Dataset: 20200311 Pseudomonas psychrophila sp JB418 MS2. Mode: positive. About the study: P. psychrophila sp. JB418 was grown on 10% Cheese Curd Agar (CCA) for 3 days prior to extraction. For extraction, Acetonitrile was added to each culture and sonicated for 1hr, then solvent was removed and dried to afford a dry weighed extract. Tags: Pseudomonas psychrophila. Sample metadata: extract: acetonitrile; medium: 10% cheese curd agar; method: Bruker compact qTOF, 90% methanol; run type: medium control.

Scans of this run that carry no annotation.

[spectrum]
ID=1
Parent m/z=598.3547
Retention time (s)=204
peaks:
147.0788, int 15
166.0952, int 15
188.0745, int 15
212.1375, int 10
217.1109, int 11
228.1363, int 12
230.1384, int 15
244.1304, int 100
245.1351, int 10
262.0080, int 10
262.1288, int 11
265.1235, int 10
375.1971, int 10
418.7609, int 13
427.2656, int 10
437.5080, int 9
452.1016, int 11
473.2337, int 9
479.2167, int 10
489.7025, int 11
517.2781, int 14
517.3226, int 12
533.4852, int 10
547.3447, int 13
565.3193, int 14
565.3930, int 19
566.6703, int 11
583.3499, int 11

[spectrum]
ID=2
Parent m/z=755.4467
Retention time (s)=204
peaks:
153.1066, int 12
198.1216, int 15
222.0636, int 10
226.1176, int 100
230.1173, int 13
231.1663, int 12
258.1082, int 12
327.1671, int 11
355.1622, int 99
356.1528, int 16
373.2289, int 10
387.2956, int 10
395.4081, int 10
426.2365, int 17
454.2287, int 56
454.2852, int 13
455.2398, int 17
497.2604, int 13
525.2496, int 11
525.2886, int 13
526.2753, int 13
555.7396, int 15
562.8268, int 15
568.2936, int 10
585.3246, int 70
586.3351, int 34
607.3401, int 13
625.3265, int 10

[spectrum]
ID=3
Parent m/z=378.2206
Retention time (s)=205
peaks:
147.1137, int 15
153.1024, int 15
171.1109, int 16
177.1272, int 16
183.1093, int 14
193.0024, int 10
197.1284, int 22
198.1305, int 18
199.0853, int 16
219.0931, int 10
226.1170, int 95
227.1219, int 25
230.1145, int 12
234.1484, int 10
242.1411, int 15
252.0542, int 12
258.1062, int 19
259.1192, int 14
263.1483, int 15
267.7893, int 10
312.1479, int 12
335.1595, int 17
338.1476, int 15
355.1564, int 100
355.2042, int 44
356.2309, int 13
357.2251, int 12
369.2425, int 11

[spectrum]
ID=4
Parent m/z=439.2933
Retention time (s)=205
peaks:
156.1125, int 8
160.9801, int 10
176.0984, int 7
183.1504, int 32
199.2142, int 8
201.1290, int 8
204.0851, int 8
211.1040, int 9
211.1475, int 19
221.0179, int 8
226.1203, int 9
229.1539, int 100
230.1544, int 14
234.1315, int 9
242.1881, int 8
257.8492, int 7
265.1144, int 10
284.0406, int 8
305.1489, int 8
320.1574, int 8
321.1049, int 8
321.9254, int 8
326.2060, int 70
327.2021, int 10
343.6679, int 8
351.8324, int 7
370.1273, int 8
433.3090, int 9

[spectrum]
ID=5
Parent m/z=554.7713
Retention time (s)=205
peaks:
145.0728, int 19
146.0630, int 42
159.0900, int 50
183.1476, int 72
188.0730, int 100
189.0834, int 55
205.0935, int 79
213.0884, int 19
214.9053, int 19
217.0809, int 39
227.1205, int 24
230.1168, int 57
241.1077, int 19
269.1386, int 21
318.1815, int 19
326.2063, int 73
338.6536, int 49
347.6604, int 73
365.2013, int 19
396.1739, int 49
396.6827, int 20
407.2164, int 20
415.2287, int 48
435.2278, int 39
438.7237, int 53
452.7202, int 43
480.8307, int 20
538.7865, int 20

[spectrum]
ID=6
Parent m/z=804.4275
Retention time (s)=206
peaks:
147.0754, int 22
152.0737, int 6
155.0879, int 4
173.1288, int 17
191.1098, int 4
213.1240, int 4
217.1191, int 4
227.1193, int 6
242.1452, int 4
244.1300, int 100
245.1345, int 17
419.6729, int 4
438.5176, int 4
440.2635, int 9
472.8879, int 5
505.7206, int 4
519.5561, int 4
538.3156, int 4
587.8018, int 4
610.2011, int 4
613.5753, int 4
661.8417, int 4
667.8231, int 4
673.3647, int 5
673.9180, int 4
680.8676, int 5
682.3517, int 4
715.4214, int 4

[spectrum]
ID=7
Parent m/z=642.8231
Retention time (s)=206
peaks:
155.0818, int 13
167.0766, int 9
171.1138, int 9
173.1273, int 17
187.0844, int 9
199.1071, int 11
205.0836, int 11
208.1057, int 12
217.1244, int 15
227.0980, int 10
232.1298, int 9
239.1371, int 12
241.1314, int 23
244.1307, int 61
258.1544, int 10
269.1187, int 9
284.1229, int 10
302.1327, int 100
303.1377, int 24
401.2421, int 13
437.5189, int 12
440.2522, int 12
452.2278, int 11
465.6706, int 12
491.2837, int 9
500.3213, int 9
517.3025, int 10
570.0985, int 10

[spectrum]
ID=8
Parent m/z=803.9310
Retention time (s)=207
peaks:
147.0744, int 9
162.1137, int 7
173.1264, int 8
197.1358, int 7
244.1301, int 100
245.1356, int 15
251.1434, int 8
254.0897, int 7
261.1535, int 10
279.0637, int 6
308.1641, int 6
344.1942, int 8
376.1388, int 6
417.9853, int 6
440.2480, int 18
441.2965, int 6
480.2429, int 7
509.2722, int 6
563.0899, int 6
568.7939, int 7
569.2083, int 10
569.2945, int 8
622.7806, int 8
627.1827, int 6
642.7837, int 6
650.0631, int 6
670.1328, int 6
680.9023, int 7

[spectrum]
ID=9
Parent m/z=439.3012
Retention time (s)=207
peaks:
152.9718, int 12
167.1070, int 12
183.1550, int 41
198.9699, int 13
211.1465, int 15
211.8886, int 9
212.9594, int 11
218.0794, int 9
220.1387, int 11
229.1541, int 100
230.1615, int 20
257.1091, int 9
263.1482, int 10
269.8654, int 9
277.0019, int 13
278.9116, int 8
317.8580, int 9
326.2039, int 48
327.1922, int 11
328.6601, int 8
344.1868, int 8
358.8100, int 8
361.7589, int 8
372.0709, int 9
378.2080, int 9
382.0925, int 10
432.2834, int 8
437.2285, int 9

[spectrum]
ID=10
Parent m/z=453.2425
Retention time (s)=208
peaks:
155.1187, int 30
157.0599, int 29
166.0860, int 56
171.0830, int 23
175.1173, int 31
181.0595, int 37
185.0574, int 25
185.1049, int 30
199.0725, int 89
200.1353, int 44
216.0988, int 100
227.0606, int 23
227.0777, int 32
244.0927, int 47
253.1563, int 39
270.1979, int 24
278.0886, int 24
305.1568, int 36
322.1879, int 86
324.0841, int 44
336.7016, int 24
339.1655, int 34
358.1273, int 36
392.6997, int 22
401.2265, int 23
435.2748, int 82
436.2213, int 22
436.2701, int 30

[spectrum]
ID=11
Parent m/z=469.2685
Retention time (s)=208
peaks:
157.1357, int 21
169.1360, int 11
176.0807, int 8
197.1242, int 11
203.1246, int 9
213.0863, int 18
213.1218, int 100
214.1219, int 13
226.1236, int 8
227.1823, int 7
230.1152, int 28
231.1181, int 18
251.1559, int 14
253.1594, int 9
296.1962, int 12
297.2008, int 10
298.2171, int 9
350.9039, int 7
363.7175, int 7
366.2042, int 8
375.2153, int 14
380.7187, int 7
384.2353, int 8
389.1846, int 11
393.9118, int 7
394.0134, int 8
407.8330, int 7
453.1848, int 9

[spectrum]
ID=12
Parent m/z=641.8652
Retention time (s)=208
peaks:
147.0773, int 8
167.1533, int 8
173.1311, int 29
180.0729, int 7
197.1288, int 9
209.1311, int 7
213.1176, int 8
215.1400, int 16
226.1330, int 11
241.1313, int 11
244.1289, int 100
245.1303, int 20
251.9779, int 7
269.1270, int 8
302.1323, int 36
304.1463, int 11
307.9465, int 7
318.1849, int 7
371.2913, int 7
401.1689, int 7
402.7725, int 8
414.7648, int 7
416.2123, int 8
432.4172, int 7
450.6597, int 8
534.1708, int 8
563.6047, int 7
571.8503, int 8

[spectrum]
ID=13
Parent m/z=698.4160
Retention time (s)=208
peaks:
159.0899, int 9
184.1489, int 12
198.1212, int 16
199.1283, int 12
209.0868, int 9
209.1095, int 9
211.1420, int 13
216.1010, int 9
217.1440, int 8
221.1067, int 9
226.1203, int 43
227.1213, int 9
230.1159, int 15
240.0987, int 11
241.0847, int 17
246.1387, int 10
258.1116, int 12
338.1591, int 10
339.1605, int 11
355.1677, int 22
367.1871, int 10
567.3099, int 14
580.9755, int 9
582.2689, int 11
597.1083, int 10
611.5733, int 10
629.1401, int 9
698.4185, int 100

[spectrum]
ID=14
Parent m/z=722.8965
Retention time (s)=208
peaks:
147.0786, int 16
173.1293, int 10
192.1053, int 8
199.1293, int 5
201.1222, int 6
216.1174, int 6
221.1021, int 7
227.1389, int 6
228.1219, int 6
238.1215, int 5
244.1295, int 100
245.1320, int 18
246.1493, int 6
271.1347, int 7
273.1503, int 7
280.8223, int 6
285.1192, int 7
286.1812, int 8
300.1005, int 6
324.1860, int 6
349.1591, int 5
356.0257, int 7
426.2119, int 6
440.2660, int 7
540.7190, int 5
595.8340, int 5
602.4216, int 5
681.3699, int 7

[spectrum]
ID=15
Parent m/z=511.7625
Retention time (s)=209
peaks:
145.0489, int 49
155.0958, int 15
164.1088, int 41
178.1326, int 17
183.1090, int 37
183.1630, int 17
194.1203, int 100
195.1288, int 21
212.1278, int 43
226.1263, int 17
230.1402, int 55
231.1644, int 29
244.1339, int 15
255.1047, int 15
261.1629, int 29
261.2148, int 16
266.1251, int 35
291.1797, int 16
331.1773, int 17
355.2016, int 26
408.2325, int 15
425.2362, int 18
431.2010, int 15
436.2256, int 27
436.2729, int 20
446.3056, int 22
468.2326, int 17
509.2913, int 21

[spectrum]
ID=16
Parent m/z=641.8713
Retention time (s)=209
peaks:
147.0769, int 11
148.0824, int 3
153.0996, int 4
173.1273, int 19
181.0549, int 4
201.1272, int 7
215.1387, int 3
216.1000, int 7
226.1529, int 3
244.1281, int 100
245.1355, int 15
302.1442, int 5
371.2294, int 3
373.0514, int 4
374.9478, int 4
394.7088, int 4
417.0521, int 4
417.2602, int 4
440.2452, int 4
471.7853, int 4
476.3159, int 3
480.2453, int 4
486.1542, int 3
501.2442, int 3
502.0561, int 3
549.7015, int 4
555.2112, int 4
557.3999, int 4

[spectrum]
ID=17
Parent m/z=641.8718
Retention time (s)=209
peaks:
147.0756, int 11
171.0778, int 2
173.1297, int 13
201.1229, int 8
215.1554, int 2
216.1351, int 4
227.0974, int 5
244.1301, int 100
245.1334, int 12
266.0687, int 2
302.1391, int 3
410.2787, int 2
440.2435, int 6
441.2594, int 2
470.7755, int 4

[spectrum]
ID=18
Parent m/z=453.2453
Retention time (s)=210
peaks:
157.0640, int 30
166.0870, int 27
171.0753, int 17
181.0651, int 27
185.0743, int 15
185.1000, int 15
199.0742, int 32
209.0573, int 17
216.0981, int 100
226.0866, int 44
227.0682, int 33
244.0897, int 64
245.1001, int 17
263.1368, int 16
270.1892, int 14
288.2337, int 14
305.1649, int 25
314.6675, int 13
322.1846, int 93
323.1894, int 26
341.1127, int 16
358.1383, int 16
362.6793, int 16
392.7311, int 18
427.2197, int 17
435.2765, int 74
436.2200, int 19
444.7274, int 20

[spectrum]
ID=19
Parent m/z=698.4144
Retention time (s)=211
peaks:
183.1494, int 84
184.1551, int 23
197.1315, int 18
211.1431, int 98
226.1219, int 91
229.1141, int 18
240.0990, int 25
355.1571, int 72
357.1710, int 23
401.9901, int 24
426.2450, int 26
437.2123, int 18
440.2459, int 30
454.2289, int 51
455.2430, int 28
468.2445, int 100
469.2429, int 54
470.2482, int 26
529.3014, int 18
538.9366, int 19
539.3193, int 32
567.3032, int 56
585.3160, int 71
586.3372, int 28
587.3237, int 21
622.3236, int 19
652.4340, int 20
698.4094, int 33

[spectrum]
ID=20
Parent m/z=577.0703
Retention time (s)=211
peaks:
145.0448, int 13
159.0914, int 20
176.0821, int 27
183.1594, int 20
221.1057, int 17
223.1543, int 17
244.1278, int 100
266.1215, int 11
279.1310, int 35
279.1733, int 12
280.1374, int 17
291.1681, int 14
345.4174, int 11
377.1537, int 22
396.2193, int 13
418.2039, int 13
418.2349, int 24
422.9252, int 13
450.3636, int 12
451.2880, int 11
453.2660, int 12
455.8674, int 12
463.0951, int 12
494.9027, int 12
504.2854, int 11
530.5830, int 11
552.2613, int 11
575.3192, int 24

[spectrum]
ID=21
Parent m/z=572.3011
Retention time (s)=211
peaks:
158.0643, int 13
175.0902, int 12
179.0871, int 12
221.0925, int 13
227.1124, int 16
230.1362, int 18
233.1394, int 15
244.1284, int 100
246.1368, int 11
261.1251, int 13
279.1470, int 11
281.1635, int 21
283.7715, int 12
289.1996, int 11
332.1979, int 14
346.8671, int 11
357.2044, int 27
357.2410, int 12
368.2738, int 11
370.2631, int 11
371.1411, int 15
378.1974, int 24
407.8308, int 12
432.2430, int 21
443.2229, int 15
450.4741, int 13
450.7595, int 11
554.2570, int 11

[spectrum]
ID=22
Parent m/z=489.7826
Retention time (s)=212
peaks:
147.0795, int 27
166.0867, int 29
169.1338, int 46
195.1122, int 13
197.1264, int 17
211.1551, int 14
214.0808, int 12
217.0916, int 13
217.8918, int 16
227.1104, int 13
235.1158, int 12
237.1234, int 14
244.1275, int 100
245.1330, int 19
248.0542, int 11
253.9757, int 13
289.1119, int 13
295.1008, int 13
325.9607, int 14
369.2383, int 14
370.7252, int 15
408.1124, int 11
417.7031, int 13
428.2631, int 33
428.2957, int 13
429.2674, int 31
434.7977, int 11
444.7076, int 14

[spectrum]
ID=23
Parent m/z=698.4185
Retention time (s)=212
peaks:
153.1064, int 18
167.0876, int 25
183.1450, int 40
198.1261, int 18
211.1448, int 54
226.1191, int 99
227.1265, int 18
258.1159, int 38
322.1306, int 15
339.1697, int 27
339.2026, int 41
355.1613, int 100
356.1765, int 38
357.1777, int 19
426.2656, int 17
440.2513, int 26
454.2394, int 65
468.2418, int 62
469.2508, int 15
470.2668, int 23
539.3164, int 20
540.3265, int 21
567.3143, int 49
568.3190, int 20
585.3268, int 43
586.3210, int 29
681.3846, int 16
698.4209, int 34

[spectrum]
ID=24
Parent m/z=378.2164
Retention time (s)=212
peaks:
151.9851, int 12
153.1045, int 15
157.9868, int 11
171.1108, int 12
171.1234, int 12
198.1262, int 18
201.1576, int 10
205.1128, int 10
215.8974, int 10
226.1189, int 77
227.1243, int 10
229.1123, int 13
229.1525, int 12
230.1745, int 11
231.1689, int 15
240.1078, int 10
241.0787, int 11
243.1411, int 10
258.1009, int 26
268.0890, int 13
327.1622, int 27
331.6792, int 13
335.1678, int 12
335.2130, int 12
337.1410, int 11
355.1622, int 100
356.2092, int 13
357.1851, int 21

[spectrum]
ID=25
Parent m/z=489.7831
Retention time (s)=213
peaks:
147.0762, int 30
150.0886, int 16
169.1308, int 36
175.1120, int 11
197.1414, int 20
198.1249, int 11
209.1398, int 11
227.1129, int 10
229.1533, int 14
237.1213, int 10
244.1302, int 100
245.1366, int 28
261.1223, int 12
310.1995, int 10
310.2496, int 14
322.8818, int 10
338.1351, int 17
351.2014, int 13
356.8679, int 10
369.2293, int 12
369.7466, int 10
408.2182, int 20
409.2160, int 30
411.9299, int 13
428.2623, int 20
429.2585, int 14
435.6941, int 10
461.7181, int 10

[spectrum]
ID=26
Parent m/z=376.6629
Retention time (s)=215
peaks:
156.0031, int 15
166.0857, int 13
167.0833, int 12
171.1186, int 17
182.9887, int 14
185.0154, int 14
185.1087, int 18
197.1391, int 17
198.1217, int 33
201.1211, int 15
211.1436, int 29
226.1263, int 71
227.1205, int 22
230.1150, int 14
241.0858, int 19
243.1363, int 13
257.1232, int 15
273.1164, int 17
298.9135, int 12
327.1618, int 18
338.1347, int 15
339.1614, int 14
355.1645, int 100
355.2145, int 17
356.1685, int 14
357.9532, int 14
365.1213, int 17
369.2066, int 13

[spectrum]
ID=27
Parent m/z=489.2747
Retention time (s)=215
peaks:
147.0622, int 13
147.0845, int 14
162.0878, int 13
169.1320, int 100
170.1437, int 15
175.1201, int 49
199.1655, int 15
227.1146, int 17
239.1673, int 13
241.1086, int 14
244.1336, int 23
245.1344, int 17
280.0039, int 14
298.1790, int 13
338.1337, int 20
339.1357, int 15
347.0620, int 15
354.1594, int 14
354.2168, int 29
361.0883, int 17
371.2478, int 21
398.3137, int 15
403.1700, int 21
408.2119, int 16
428.2652, int 26
428.2934, int 28
429.2626, int 35
434.1836, int 15

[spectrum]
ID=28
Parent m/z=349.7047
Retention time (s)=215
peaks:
156.1078, int 31
167.0776, int 23
183.1228, int 19
183.1489, int 42
198.1240, int 15
203.0977, int 16
211.1462, int 44
212.1473, int 27
226.1189, int 100
230.1282, int 17
231.8970, int 16
234.1811, int 14
240.0985, int 20
243.1345, int 14
258.1106, int 39
259.1116, int 14
261.9410, int 15
264.0233, int 18
271.9015, int 13
307.1850, int 17
311.1725, int 16
321.1920, int 31
321.2447, int 17
327.1797, int 27
339.0851, int 19
339.1600, int 20
339.2072, int 17
340.1129, int 13

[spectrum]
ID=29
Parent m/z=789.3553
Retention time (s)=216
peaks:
187.1474, int 9
188.1078, int 10
198.1454, int 8
207.1205, int 16
217.1129, int 14
235.1069, int 71
236.1078, int 13
245.1118, int 100
263.1429, int 8
283.1528, int 14
284.0986, int 10
295.0421, int 8
310.2137, int 9
382.1713, int 22
382.1985, int 21
383.1764, int 12
384.0508, int 8
408.1722, int 22
488.8069, int 9
524.1631, int 8
545.2420, int 10
585.3217, int 9
592.1774, int 9
594.6155, int 8
594.7131, int 8
597.1034, int 9
635.1353, int 8
717.6333, int 9

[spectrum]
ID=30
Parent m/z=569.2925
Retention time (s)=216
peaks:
155.0909, int 8
169.1341, int 100
170.1358, int 15
181.0043, int 9
197.1290, int 26
215.1401, int 11
230.1233, int 9
231.1427, int 14
231.1722, int 21
287.1957, int 54
287.2309, int 11
288.1885, int 11
323.1927, int 39
328.2289, int 15
329.2278, int 13
338.1339, int 22
339.1305, int 9
369.2197, int 8
371.2149, int 16
377.7101, int 14
384.1270, int 10
394.4404, int 10
400.1655, int 9
413.4171, int 10
431.6933, int 9
464.3365, int 9
484.1074, int 11
518.3027, int 11

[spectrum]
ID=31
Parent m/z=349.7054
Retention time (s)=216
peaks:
153.0996, int 13
167.1613, int 15
170.1987, int 12
172.0049, int 12
183.1096, int 25
183.1484, int 76
184.1480, int 13
193.1355, int 23
195.0793, int 13
196.1174, int 18
198.1204, int 36
209.0870, int 19
211.1455, int 41
226.1158, int 100
227.1269, int 12
230.1108, int 26
256.1237, int 12
258.1137, int 48
259.1074, int 20
270.1591, int 20
311.1700, int 17
321.1864, int 36
322.1866, int 22
327.1656, int 33
329.1936, int 15
338.1327, int 16
339.1998, int 99
340.2010, int 22

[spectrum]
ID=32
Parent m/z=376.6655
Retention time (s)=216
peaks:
155.9747, int 24
156.0127, int 16
171.1140, int 11
174.0260, int 10
183.1063, int 11
183.1474, int 10
198.0197, int 11
198.1265, int 38
198.1727, int 11
207.0216, int 14
226.1190, int 55
227.1186, int 12
229.1217, int 10
234.0879, int 12
241.0895, int 10
243.1406, int 10
248.1421, int 11
250.0291, int 13
252.0555, int 10
258.1053, int 18
268.1718, int 15
294.1492, int 14
337.1677, int 12
339.1616, int 13
355.1603, int 100
356.1686, int 22
365.1267, int 22
365.1540, int 13

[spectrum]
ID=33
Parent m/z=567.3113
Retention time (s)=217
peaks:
164.1107, int 7
167.0826, int 9
169.1348, int 100
170.1372, int 17
174.1112, int 9
176.0851, int 7
183.1508, int 9
197.1266, int 51
208.1571, int 7
227.1043, int 15
231.1138, int 8
231.1721, int 25
245.1809, int 8
255.0984, int 9
286.9916, int 9
290.1038, int 7
323.1893, int 12
329.2192, int 7
332.0871, int 9
338.1348, int 40
339.1291, int 11
356.1572, int 9
362.7606, int 7
409.2060, int 12
409.2633, int 7
419.4918, int 7
487.3121, int 8
506.4017, int 7

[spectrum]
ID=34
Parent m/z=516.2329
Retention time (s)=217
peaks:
149.1094, int 9
169.1347, int 8
175.1181, int 14
194.0117, int 8
195.0291, int 9
196.0703, int 9
213.0333, int 10
223.0502, int 13
225.0701, int 9
247.8878, int 8
255.0928, int 11
295.0915, int 9
371.2704, int 14
375.0703, int 8
381.3931, int 8
396.1945, int 25
396.2229, int 14
396.6962, int 20
400.2286, int 9
438.6827, int 8
453.6808, int 10
472.7673, int 10
477.2196, int 13
485.2198, int 12
486.2183, int 11
507.2208, int 20
507.7228, int 11
516.2322, int 100

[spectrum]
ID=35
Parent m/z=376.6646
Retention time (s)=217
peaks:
151.0176, int 9
155.9740, int 12
156.9755, int 8
172.0058, int 8
181.0043, int 8
183.1362, int 8
197.1580, int 9
198.1245, int 26
208.0216, int 8
217.0099, int 10
226.1170, int 100
226.1484, int 10
227.1163, int 11
241.0885, int 11
250.0237, int 15
252.0515, int 13
258.1182, int 21
284.1567, int 8
297.1208, int 13
298.0510, int 13
335.1551, int 10
355.1618, int 39
356.1658, int 17
357.1855, int 19
365.1261, int 22
366.1096, int 12
367.1311, int 10
368.1556, int 8

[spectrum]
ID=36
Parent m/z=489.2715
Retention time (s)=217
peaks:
155.0797, int 17
155.1004, int 8
166.0901, int 10
167.0916, int 9
169.1324, int 100
170.1394, int 17
175.1144, int 18
195.0802, int 16
197.1279, int 39
213.1034, int 7
241.0865, int 8
292.1397, int 7
293.1594, int 7
310.2274, int 8
338.1349, int 41
339.1342, int 9
369.2374, int 50
369.7367, int 18
371.2428, int 13
372.2411, int 7
391.1854, int 9
403.1698, int 7
409.2020, int 28
411.2282, int 13
428.2612, int 91
429.2710, int 14
437.2059, int 33
437.2633, int 7

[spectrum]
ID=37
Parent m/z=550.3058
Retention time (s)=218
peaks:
153.1032, int 11
155.1222, int 16
157.1056, int 13
175.1195, int 21
183.1129, int 30
183.1538, int 16
201.1243, int 100
202.1261, int 20
203.1301, int 13
205.1125, int 20
211.1200, int 25
216.0982, int 17
226.0929, int 15
228.1259, int 17
229.1172, int 50
229.1562, int 16
230.1172, int 27
288.2011, int 30
326.2061, int 52
326.2509, int 20
393.2788, int 11
412.4646, int 12
413.6679, int 12
436.2623, int 19
444.8240, int 11
496.1302, int 12
505.2690, int 11
548.3522, int 12

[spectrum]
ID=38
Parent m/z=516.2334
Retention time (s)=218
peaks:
152.9870, int 7
153.9894, int 6
169.0070, int 6
169.1301, int 14
181.0501, int 6
187.1068, int 7
197.1161, int 7
198.1261, int 7
213.0959, int 6
230.1186, int 6
251.0166, int 6
265.1092, int 6
269.9176, int 7
370.2026, int 8
371.2442, int 7
380.7678, int 6
393.2287, int 6
396.1960, int 9
397.1965, int 9
408.3797, int 6
419.6660, int 6
428.2533, int 8
439.0016, int 6
497.2484, int 6
497.8638, int 7
507.2361, int 14
507.7253, int 6
516.2344, int 100

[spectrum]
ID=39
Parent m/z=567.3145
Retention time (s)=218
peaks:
166.0849, int 7
167.0796, int 9
169.1337, int 100
170.1380, int 14
192.1123, int 8
197.1254, int 30
197.1628, int 12
210.1118, int 8
212.1345, int 10
213.0841, int 18
215.1369, int 9
228.2050, int 8
230.1177, int 11
231.1252, int 8
253.1407, int 8
287.1976, int 12
310.1395, int 11
318.9458, int 8
323.2057, int 20
328.2179, int 41
338.1336, int 23
341.7185, int 8
353.2152, int 9
369.2232, int 12
398.4837, int 8
405.1767, int 12
437.1994, int 9
508.1655, int 8

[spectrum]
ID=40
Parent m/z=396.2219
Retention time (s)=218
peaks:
155.1180, int 12
166.0887, int 18
175.1174, int 9
181.0613, int 29
183.1113, int 15
185.1035, int 11
198.0884, int 14
199.0689, int 28
199.1792, int 12
200.1427, int 10
209.0576, int 16
216.1000, int 10
226.0822, int 34
227.0845, int 10
244.0922, int 16
253.1669, int 25
263.1456, int 10
270.1937, int 11
275.1783, int 11
288.2040, int 22
294.1479, int 62
295.1488, int 10
305.1612, int 36
306.1637, int 9
314.6720, int 18
322.1898, int 100
323.1876, int 36
353.6515, int 12

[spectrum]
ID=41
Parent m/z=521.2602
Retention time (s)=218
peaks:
148.0570, int 19
155.0826, int 36
173.1333, int 15
217.1389, int 46
233.1241, int 39
234.1475, int 18
235.1257, int 18
237.0387, int 22
245.1317, int 39
257.1113, int 15
261.1224, int 100
268.1011, int 16
270.0847, int 18
270.1165, int 54
271.1222, int 26
309.6939, int 21
317.6667, int 64
318.1666, int 24
337.2259, int 15
377.7993, int 18
391.1975, int 19
402.2302, int 16
408.1754, int 24
440.2201, int 27
461.7989, int 15
502.2883, int 17
503.2747, int 16
521.2619, int 35

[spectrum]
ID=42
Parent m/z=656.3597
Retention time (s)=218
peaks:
155.0903, int 12
163.1022, int 14
169.1351, int 24
173.1024, int 22
181.1021, int 35
197.1007, int 11
197.1349, int 22
202.0846, int 13
209.0973, int 21
226.1147, int 16
268.1585, int 15
274.0141, int 19
292.1289, int 100
329.1970, int 17
373.9825, int 13
413.1167, int 12
421.1789, int 25
421.2301, int 14
422.1686, int 18
439.2696, int 13
446.2832, int 46
462.4175, int 12
501.7783, int 13
506.7698, int 12
569.7895, int 12
582.3465, int 25
583.3471, int 12
641.3198, int 13

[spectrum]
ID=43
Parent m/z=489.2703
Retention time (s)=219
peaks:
155.0833, int 13
169.1330, int 100
175.1181, int 58
184.1553, int 17
197.1289, int 18
251.8846, int 12
255.0922, int 16
274.0608, int 13
281.1323, int 12
312.1749, int 13
338.1240, int 16
339.1328, int 13
339.2533, int 13
345.7136, int 14
347.1617, int 12
354.2155, int 24
355.2151, int 12
360.0592, int 13
366.2117, int 12
367.2309, int 15
382.1419, int 13
386.1429, int 15
403.1545, int 16
405.1672, int 12
411.2407, int 28
427.6687, int 18
428.2710, int 35
430.2699, int 13

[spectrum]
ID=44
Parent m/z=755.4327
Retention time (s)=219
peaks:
167.0827, int 14
171.1130, int 6
198.1314, int 18
201.1171, int 7
226.1191, int 92
227.1203, int 8
231.1703, int 6
258.1064, int 7
263.1384, int 6
327.1685, int 7
340.1473, int 6
355.1604, int 100
356.1713, int 13
357.1735, int 6
412.1878, int 7
426.2350, int 11
427.2389, int 6
437.1940, int 6
454.2341, int 55
455.2444, int 9
511.2516, int 7
525.2651, int 13
525.3270, int 8
567.3071, int 6
568.2896, int 9
585.3138, int 39
586.3354, int 18
624.3404, int 9

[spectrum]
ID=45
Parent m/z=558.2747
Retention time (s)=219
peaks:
145.0506, int 26
164.0691, int 9
166.0475, int 9
166.1027, int 13
171.1068, int 9
180.0663, int 16
207.0760, int 11
280.1586, int 9
305.1625, int 14
322.1835, int 25
334.0989, int 10
336.6913, int 8
360.1968, int 13
361.1964, int 11
362.1987, int 14
408.1723, int 14
415.2389, int 13
432.7010, int 13
433.2379, int 11
435.2261, int 100
435.3010, int 15
435.7435, int 31
436.2267, int 28
441.2248, int 26
441.7245, int 15
450.2254, int 22
450.7202, int 12
451.2367, int 19

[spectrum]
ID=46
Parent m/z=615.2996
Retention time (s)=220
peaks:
152.0308, int 12
166.0829, int 18
198.1280, int 11
200.1360, int 11
253.1694, int 20
263.1414, int 13
264.1668, int 11
317.0985, int 11
322.1912, int 12
334.1116, int 11
435.2651, int 18
436.2068, int 17
445.2159, int 12
453.2444, int 11
478.2303, int 11
483.2377, int 11
483.7479, int 19
490.2252, int 11
492.2542, int 100
492.7491, int 64
493.2527, int 25
498.2704, int 16
498.7360, int 11
499.2510, int 14
507.2512, int 91
507.7554, int 32
507.8129, int 11
508.2584, int 14

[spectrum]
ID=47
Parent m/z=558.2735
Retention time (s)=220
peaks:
165.0624, int 10
166.1004, int 13
180.0756, int 8
182.0824, int 12
200.1375, int 8
227.1723, int 9
294.1044, int 9
305.1735, int 8
322.1801, int 9
322.2088, int 11
361.7060, int 11
377.2310, int 9
385.7135, int 9
394.2069, int 10
416.0751, int 8
426.7118, int 11
426.7481, int 10
432.1250, int 13
435.2293, int 100
435.7335, int 48
436.2245, int 11
441.2178, int 12
441.7345, int 13
450.2307, int 19
450.7307, int 21
459.2256, int 14
459.7400, int 9
515.2894, int 8

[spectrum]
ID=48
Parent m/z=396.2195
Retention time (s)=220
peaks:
155.0835, int 8
157.0722, int 14
166.0865, int 23
175.1205, int 23
181.0615, int 34
185.1025, int 28
198.0829, int 9
199.0757, int 20
200.0717, int 9
200.1366, int 13
209.0517, int 10
216.0964, int 10
226.0832, int 22
227.0598, int 8
228.1320, int 11
244.0924, int 15
253.1664, int 25
263.1390, int 10
270.1903, int 10
275.1766, int 12
288.2000, int 25
289.2068, int 9
294.1430, int 50
295.1461, int 15
305.1579, int 27
315.1753, int 11
322.1833, int 100
323.1929, int 29

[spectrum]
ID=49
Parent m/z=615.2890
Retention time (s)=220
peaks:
145.0500, int 16
165.0625, int 18
195.0791, int 15
196.0836, int 18
200.1371, int 13
209.0697, int 15
216.1071, int 13
249.1120, int 13
294.1126, int 15
304.0915, int 15
322.1851, int 24
435.2706, int 20
436.7224, int 14
453.2411, int 21
454.2583, int 13
492.2495, int 100
492.7515, int 55
493.2439, int 32
493.2815, int 14
493.7801, int 21
498.2531, int 17
498.7472, int 46
499.2270, int 12
507.2588, int 89
507.7567, int 40
508.2734, int 15
513.3864, int 15
516.2534, int 32

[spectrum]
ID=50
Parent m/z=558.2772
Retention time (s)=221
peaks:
145.0539, int 17
183.1408, int 12
211.0243, int 11
226.1187, int 12
230.1068, int 13
263.1392, int 17
322.1869, int 16
353.1777, int 12
360.1996, int 21
417.7103, int 13
423.2391, int 11
426.2282, int 21
426.7189, int 27
435.2258, int 100
435.7389, int 50
436.2221, int 19
436.2563, int 12
441.2274, int 18
441.7239, int 12
450.2329, int 32
450.7271, int 16
450.7527, int 15
451.2425, int 14
459.2301, int 12
459.7331, int 14
468.2716, int 13
468.7450, int 11
548.3527, int 12

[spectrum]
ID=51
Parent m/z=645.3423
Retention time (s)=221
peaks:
165.0632, int 12
166.0909, int 8
183.1530, int 8
188.1188, int 9
189.0229, int 9
194.1174, int 20
212.1280, int 30
215.1389, int 100
216.1408, int 19
226.1489, int 9
230.1476, int 12
261.1745, int 11
263.1429, int 13
295.0405, int 8
324.3668, int 8
353.6931, int 11
373.4455, int 8
382.1815, int 8
386.8993, int 8
407.2897, int 8
411.2281, int 9
436.0340, int 9
436.2006, int 8
449.1270, int 9
469.7328, int 8
517.4091, int 8
547.3159, int 8
554.2844, int 8
